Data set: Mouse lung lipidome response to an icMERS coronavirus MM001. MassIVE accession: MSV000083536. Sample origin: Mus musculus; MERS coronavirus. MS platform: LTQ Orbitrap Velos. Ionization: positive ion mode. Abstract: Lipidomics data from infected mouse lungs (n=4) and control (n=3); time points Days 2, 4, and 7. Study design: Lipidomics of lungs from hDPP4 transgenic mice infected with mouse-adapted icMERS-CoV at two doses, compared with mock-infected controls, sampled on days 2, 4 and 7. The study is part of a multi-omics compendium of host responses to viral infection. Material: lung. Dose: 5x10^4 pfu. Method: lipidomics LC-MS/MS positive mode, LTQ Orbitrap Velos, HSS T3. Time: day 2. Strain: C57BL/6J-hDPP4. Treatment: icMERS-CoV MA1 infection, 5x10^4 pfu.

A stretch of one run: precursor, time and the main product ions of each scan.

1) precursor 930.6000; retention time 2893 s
330.3148:56 610.6428:59 627.5881:83 660.6201:73 690.5854:82 729.7827:56 731.0858:61 731.8358:195 745.7866:66 758.7306:84 817.9592:59 832.7565:137 855.8383:55 870.3108:101 871.0288:66 872.1066:144 872.9222:144 894.7717:67 895.7920:158 898.8297:307 912.7744:999 913.8033:158

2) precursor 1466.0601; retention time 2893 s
683.7900:244 730.6248:539 731.7209:612 732.6866:401 733.8267:572 734.7329:655 735.7129:787 736.9478:252 741.7781:412 742.8452:760 743.9056:659 745.8058:247 749.7941:245 896.6321:287 899.7399:267 914.3519:218 915.8391:238 927.6602:301 930.5785:234 1312.3008:214 1448.5013:999 1457.0088:320

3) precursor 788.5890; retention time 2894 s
184.0480:120 577.7761:35 601.6879:82 602.6727:117 603.6856:650 647.7457:108 730.6744:999 770.6683:188 771.7012:30

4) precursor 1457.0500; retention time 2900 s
501.4656:204 601.4470:190 692.8763:193 704.6552:180 719.6987:201 726.7233:203 728.6932:229 741.7668:258 754.7894:468 911.3928:174 949.7548:233 1062.6195:189 1099.4611:294 1110.0710:253 1242.3088:497 1289.5057:327 1397.1440:303 1404.0464:851 1413.4241:200 1424.7419:999 1439.1255:889 1440.0057:839

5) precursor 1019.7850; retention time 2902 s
267.2372:103 498.6782:135 502.5283:108 519.4222:102 543.1068:98 601.0410:113 607.5338:147 631.8707:215 649.8775:94 672.0446:117 692.6492:92 705.7407:165 806.0398:116 834.8607:210 845.7117:237 863.9314:111 921.9447:99 959.9877:166 962.0028:164 968.3031:95 1001.9713:999 1002.9301:117

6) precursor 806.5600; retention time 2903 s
184.1013:999 185.0556:151 186.0457:46 507.4572:33 665.6935:37 788.7247:224

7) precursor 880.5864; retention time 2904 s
184.0084:999 552.4634:31 568.3000:52 583.8273:46 695.6617:43 782.7252:47 820.7882:31 822.7400:92 845.8719:36 848.5403:53 862.7614:159 863.7548:31

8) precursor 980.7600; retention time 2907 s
277.2097:236 295.2119:215 296.2404:193 614.6144:310 615.5892:266 628.6269:270 629.5935:239 631.5934:410 632.5937:999 633.6069:859 646.5930:395 647.5659:386 649.6378:225 650.6245:472 651.6083:436 781.7252:234 817.7246:207 909.8322:337 927.8496:401 945.8210:213 962.8650:230 963.8838:497

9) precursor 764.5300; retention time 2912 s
577.6696:114 578.6696:154 579.6510:822 592.7261:32 621.6436:76 622.6674:143 623.6331:999 746.6156:66

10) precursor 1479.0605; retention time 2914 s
547.6263:50 704.6448:43 730.7213:999 731.7461:58 732.5819:58 733.9847:75 745.5527:61 750.6866:788 754.5535:52 762.6479:64 764.8698:65 778.6872:67 779.6616:45 880.7426:84 913.9254:115 1091.6932:62 1226.8014:42 1248.3279:57 1256.3298:137 1326.4171:58 1333.0194:65 1420.0889:51

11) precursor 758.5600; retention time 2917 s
184.0489:999 185.0503:248 186.0402:103

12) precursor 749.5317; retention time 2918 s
184.0523:480 185.0746:229 311.1918:146 339.3411:112 365.4466:97 496.4722:238 497.5582:415 498.4637:276 564.6427:235 566.7006:181 577.6677:928 578.7065:141 582.6028:87 608.7490:157 623.7333:128 651.6593:473 672.5398:104 689.7196:100 691.7146:144 713.7391:105 731.6847:999 732.7306:196

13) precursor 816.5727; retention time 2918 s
184.1090:638 185.1055:149 454.4505:82 480.4171:94 520.5612:165 528.7600:89 545.4874:84 546.4922:999 575.8329:63 579.6366:63 629.6814:135 631.7704:398 633.8733:73 675.7505:197 730.8447:112 731.7242:272 757.6182:115 758.8558:78 766.6562:85 784.7916:311 798.7789:786 799.7379:262

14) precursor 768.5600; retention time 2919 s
184.0604:820 361.4077:177 375.4538:54 376.4079:93 377.4548:61 393.4344:74 408.4481:183 439.4633:39 551.6631:364 583.8935:60 585.5929:55 596.5693:43 599.7230:47 625.6477:60 627.6835:830 709.5950:999 710.7327:119 733.7451:131 736.7067:61 750.0203:77 750.7250:410 751.7517:251

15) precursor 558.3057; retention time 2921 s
135.1053:999 137.1305:41 283.2747:106 284.3294:32 302.1771:131 391.3289:350 539.5757:482 540.6181:344

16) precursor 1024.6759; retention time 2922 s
520.5546:239 538.6171:99 682.8251:35 838.7738:47 844.8340:103 862.7421:97 924.8131:36 966.9436:35 1006.8019:999 1007.7310:34

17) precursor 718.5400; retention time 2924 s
184.1056:999 184.9659:70 575.6076:619 577.6099:72 669.2169:93 683.2975:72 699.6438:48 700.9000:237 701.6536:499

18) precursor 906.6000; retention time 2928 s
281.0905:150 355.1429:189 429.3047:515 481.2794:187 585.3164:143 599.6488:414 628.7458:274 646.5818:186 720.6797:230 739.8522:133 831.7428:140 844.6425:149 846.7659:655 847.7285:195 848.7478:459 870.7125:128 871.7415:183 874.6343:390 887.2084:151 888.0802:219 888.7346:999 889.6445:523

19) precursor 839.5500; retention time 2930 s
652.6835:196 653.7360:216 654.6479:999 655.4149:36

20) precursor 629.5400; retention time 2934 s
269.3331:49 270.2994:52 271.3028:34 341.4106:490 342.4032:999 343.4004:655 344.3166:38

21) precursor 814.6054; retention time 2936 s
184.0823:529 185.1392:36 466.0360:32 544.5604:199 600.5850:34 601.7437:96 627.7242:84 628.7613:189 629.6926:999 630.5591:33 642.6534:120 671.7178:43 672.6991:225 673.6439:992 674.4906:58 715.5525:43 716.6929:390 755.7302:43 756.7408:199 782.9644:92 796.7039:381

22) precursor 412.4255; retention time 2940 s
394.4807:999 395.4283:128

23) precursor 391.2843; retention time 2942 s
113.1196:344 149.0019:795 167.0677:123 261.0789:200 279.2139:999

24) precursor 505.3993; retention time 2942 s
109.1495:46 145.0568:37 175.1625:76 193.2245:38 221.1348:36 225.2377:46 321.2826:74 335.3933:52 341.3350:109 363.3635:48 407.2141:44 421.4641:39 445.5120:46 447.4717:72 449.4608:82 459.5500:92 469.4837:112 470.5583:97 487.5032:999 488.5264:159 494.9668:42 497.5783:114

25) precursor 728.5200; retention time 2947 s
184.0840:999 399.4061:32 710.6979:40

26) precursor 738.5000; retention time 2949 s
184.0414:44 476.4993:44 482.2174:71 597.6622:999 640.7256:106 679.5938:75 680.6227:180 706.5811:631 720.6489:126 721.5529:67

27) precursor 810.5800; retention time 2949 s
184.0427:571 544.3669:39 577.6931:110 625.6250:604 626.4405:31 669.6393:999 670.4919:36 712.6622:88 774.8812:46 775.7965:71 792.7273:342 793.7083:116 794.4340:57

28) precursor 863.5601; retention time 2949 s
112.8903:50 114.0210:51 115.9422:45 122.0843:42 134.0110:41 155.1929:51 184.0731:999 185.0768:108 195.8788:42 341.8866:45 350.0485:44 359.1825:62 453.0490:55 459.7083:50 678.5504:335 758.9722:52 787.3923:53 811.9007:53

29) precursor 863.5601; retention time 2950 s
603.5641:50 677.7961:83 678.6887:999 731.7157:75 732.7244:169 805.7117:54 845.7616:117

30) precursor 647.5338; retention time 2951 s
145.1871:62 288.3555:35 361.3575:54 365.2877:57 506.6043:48 525.4688:39 535.5222:209 536.4570:36 539.5869:144 557.5270:699 558.2346:41 587.7316:48 589.5420:122 591.4182:999 592.4897:71 611.6418:81 612.6276:42 614.7474:76 615.6301:775 616.8481:40 629.6080:618 630.5529:134
